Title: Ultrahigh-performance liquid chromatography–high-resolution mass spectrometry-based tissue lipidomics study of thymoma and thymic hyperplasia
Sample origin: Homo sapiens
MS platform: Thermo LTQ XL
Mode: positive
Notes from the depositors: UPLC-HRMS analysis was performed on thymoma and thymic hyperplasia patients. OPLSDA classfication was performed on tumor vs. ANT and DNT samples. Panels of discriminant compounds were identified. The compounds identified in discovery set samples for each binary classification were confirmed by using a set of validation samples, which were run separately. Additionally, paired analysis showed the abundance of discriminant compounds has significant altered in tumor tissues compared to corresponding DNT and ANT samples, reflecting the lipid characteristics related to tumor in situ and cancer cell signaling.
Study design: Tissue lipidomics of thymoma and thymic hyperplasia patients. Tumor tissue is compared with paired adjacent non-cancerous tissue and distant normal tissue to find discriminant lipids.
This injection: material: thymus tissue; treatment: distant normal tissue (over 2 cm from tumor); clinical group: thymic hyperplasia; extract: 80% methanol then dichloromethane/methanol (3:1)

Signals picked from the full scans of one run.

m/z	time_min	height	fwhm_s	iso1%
102.127	0.09	5.4e5	4	-
177.034	0.13	1.4e5	10	-
102.127	0.14	5.7e5	4	-
177.034	0.26	1.2e5	4	-
177.034	0.33	1.3e5	13	-
174.160	0.35	9.3e4	15	-
118.086	0.37	8.8e4	12	-
102.127	0.40	6.6e5	17	-
338.342	0.42	9.3e4	20	13
385.351	0.44	4.0e5	21	6
118.086	0.47	2.7e5	3	7
130.159	0.47	1.2e5	3	-
241.204	0.47	5.2e4	5	18
457.437	0.49	1.9e5	4	10
520.333	0.49	9.5e4	5	11
328.233	0.49	5.4e4	5	-
344.229	0.51	1.0e6	6	11
300.203	0.51	8.2e5	6	10
388.255	0.51	7.9e5	5	9
102.127	0.51	6.5e5	10	-
118.086	0.51	5.6e5	5	3
432.281	0.51	5.0e5	5	9
256.176	0.51	4.4e5	6	5
476.307	0.51	2.5e5	5	9
358.202	0.51	1.7e5	5	12
284.207	0.51	8.8e4	6	9
162.113	0.51	7.0e4	4	-
283.176	0.51	6.6e4	5	-
150.113	0.51	6.2e4	5	-
178.087	0.51	6.2e4	5	-
240.181	0.51	5.9e4	5	-
137.046	0.51	5.0e4	5	-
204.123	0.51	4.9e4	5	-
114.066	0.51	4.8e4	5	-
275.213	0.52	2.6e6	6	18
218.212	0.52	1.1e6	5	10
235.181	0.52	4.2e5	6	11
262.239	0.52	3.6e5	5	6
195.123	0.52	2.1e5	6	4
239.150	0.52	2.1e5	5	5
261.132	0.52	1.9e5	5	-
305.158	0.52	1.9e5	5	8
139.050	0.52	1.3e5	5	-
406.330	0.52	1.3e5	11	11
217.105	0.52	1.2e5	5	-
212.150	0.52	1.2e5	5	-
349.183	0.52	8.9e4	5	-
422.303	0.52	8.1e4	4	9
453.208	0.52	5.7e4	5	16
290.212	0.52	5.6e4	5	-
116.070	0.52	5.3e4	7	-
172.134	0.52	5.1e4	5	-
306.264	0.52	5.0e4	5	-
443.395	0.52	4.6e4	4	15
104.107	0.54	5.4e5	6	4
102.128	0.54	4.5e5	6	-
365.158	0.54	2.6e5	5	-
321.132	0.54	2.0e5	5	7
277.105	0.54	1.5e5	6	-
409.184	0.54	1.5e5	5	8
233.079	0.54	4.4e4	4	-
449.350	0.56	1.3e6	6	22
246.244	0.56	8.0e5	6	10
425.138	0.56	5.2e5	4	8
290.270	0.56	2.4e5	11	9
488.300	0.56	1.7e5	6	15
387.181	0.56	1.5e5	7	-
121.122	0.56	1.5e5	22	-
505.410	0.56	6.2e4	5	27
216.160	0.56	5.5e4	11	-
100.075	0.56	4.9e4	5	-
453.169	0.57	3.1e6	6	22
404.208	0.57	1.3e6	7	18
437.193	0.57	3.0e5	6	14
414.216	0.57	2.4e5	5	14
228.196	0.57	8.6e4	6	-
839.338	0.57	6.6e4	6	54
398.241	0.57	4.9e4	6	-
477.379	0.59	7.3e4	12	-
789.465	0.59	4.5e4	6	45
393.287	0.60	1.1e7	8	24
867.375	0.60	7.7e5	5	29
376.260	0.60	2.9e5	6	14
274.266	0.60	1.8e5	7	25
192.139	0.60	1.1e5	5	7
274.252	0.60	4.3e4	8	-
432.239	0.62	1.9e7	8	27
460.270	0.62	8.6e6	10	28
318.301	0.62	6.9e6	7	19
415.213	0.62	3.8e6	9	24
421.319	0.62	3.6e6	9	22
362.327	0.62	1.5e6	7	11
768.540	0.62	4.8e5	6	29
406.353	0.62	8.3e4	7	21
198.300	0.62	5.0e4	12	-
274.275	0.63	2.5e7	8	18
688.481	0.63	1.5e6	5	28
649.526	0.63	4.2e5	5	29
846.442	0.63	2.9e5	5	51
769.553	0.63	9.2e4	7	-
796.568	0.63	9.1e4	7	44
393.275	0.63	7.6e4	5	36
283.742	0.63	5.8e4	10	-
732.503	0.63	4.9e4	7	55
230.176	0.64	2.6e5	9	6
644.450	0.64	5.9e4	6	39
288.290	0.66	3.0e5	8	12
230.248	0.66	2.9e5	7	6
286.311	0.66	1.6e5	7	15
316.285	0.67	1.6e5	6	13
460.259	0.67	7.3e4	10	-
460.283	0.67	7.1e4	10	-
483.247	0.67	4.1e4	11	-
256.264	0.69	1.5e5	6	8
213.149	0.69	1.1e5	9	10
324.275	0.70	1.5e6	6	13
290.285	0.70	7.5e5	6	20
368.301	0.70	6.7e5	6	10
272.259	0.70	5.3e5	6	9
307.248	0.70	2.1e5	5	8
390.358	0.70	1.1e5	5	18
199.133	0.70	5.2e4	9	-
346.332	0.72	8.0e5	6	13
280.249	0.72	7.7e5	6	10
263.222	0.72	1.8e5	5	7
302.306	0.73	2.3e6	5	18
236.223	0.73	1.2e5	6	6
219.196	0.73	9.9e4	5	-
314.342	0.73	4.2e4	6	18
102.127	0.75	4.6e5	5	-
484.384	0.75	1.4e5	6	15
358.980	0.75	9.7e4	5	-
528.410	0.75	7.7e4	6	22
280.264	0.75	5.7e4	9	15
576.409	0.75	4.2e4	6	30
488.358	0.77	4.3e5	5	13
279.160	0.77	4.1e5	7	15
296.259	0.77	3.3e5	7	12
440.358	0.77	2.0e5	6	11
316.321	0.77	1.5e5	7	10
532.384	0.77	1.5e5	6	16
214.253	0.77	8.7e4	6	-
324.217	0.77	6.3e4	6	12
400.307	0.78	9.5e5	6	18
444.333	0.78	7.9e5	6	21
396.332	0.78	2.3e5	6	12
377.005	0.78	1.4e5	6	8
341.317	0.78	1.0e5	7	12
375.007	0.78	5.8e4	6	7
472.362	0.78	4.8e4	6	22
352.307	0.80	1.5e6	6	18
356.280	0.80	5.6e5	6	13
428.337	0.80	1.4e5	5	13
384.312	0.80	1.4e5	5	10
172.116	0.80	1.1e5	6	-
321.149	0.80	5.3e4	6	-
232.174	0.80	5.1e4	5	-
308.280	0.81	9.0e5	7	15
102.127	0.81	5.2e5	4	-
318.316	0.81	2.8e5	6	15
380.338	0.81	2.6e5	6	8
298.275	0.81	1.4e5	7	10
335.280	0.81	1.4e5	6	9
291.254	0.81	1.3e5	6	8
502.292	0.81	6.3e4	6	16
520.339	0.81	6.2e4	5	22
418.389	0.81	5.3e4	5	18
300.290	0.81	5.3e4	6	9
374.364	0.83	4.6e5	7	16
336.311	0.83	2.0e5	6	11
264.254	0.83	1.7e5	6	7
342.374	0.83	1.5e5	5	13
284.332	0.83	1.1e5	6	12
478.293	0.83	9.5e4	6	14
343.332	0.83	8.6e4	7	9
298.347	0.83	5.8e4	6	12
330.337	0.84	1.6e6	7	19
102.127	0.84	5.5e5	5	-
400.379	0.84	2.8e5	6	13
316.310	0.84	9.8e4	6	33
247.227	0.84	8.1e4	5	-
356.353	0.86	9.5e5	7	20
550.447	0.86	3.0e5	6	21
548.301	0.86	2.5e5	5	16
576.332	0.86	1.1e5	5	21
530.347	0.88	1.6e5	6	20
502.316	0.88	1.1e5	6	15
480.157	0.88	5.3e4	6	17
429.406	0.89	1.1e6	13	24
242.285	0.89	8.7e5	8	15
121.122	0.89	1.8e5	7	-
336.326	0.89	4.3e4	7	16
102.127	0.91	5.7e5	9	6
260.238	0.91	2.8e5	6	13
278.248	0.91	6.8e4	7	7
311.014	0.91	6.4e4	29	-
397.379	0.91	5.6e4	5	16
352.321	0.92	1.9e5	8	15
384.348	0.94	1.9e6	38	25
326.306	0.94	7.0e4	7	11
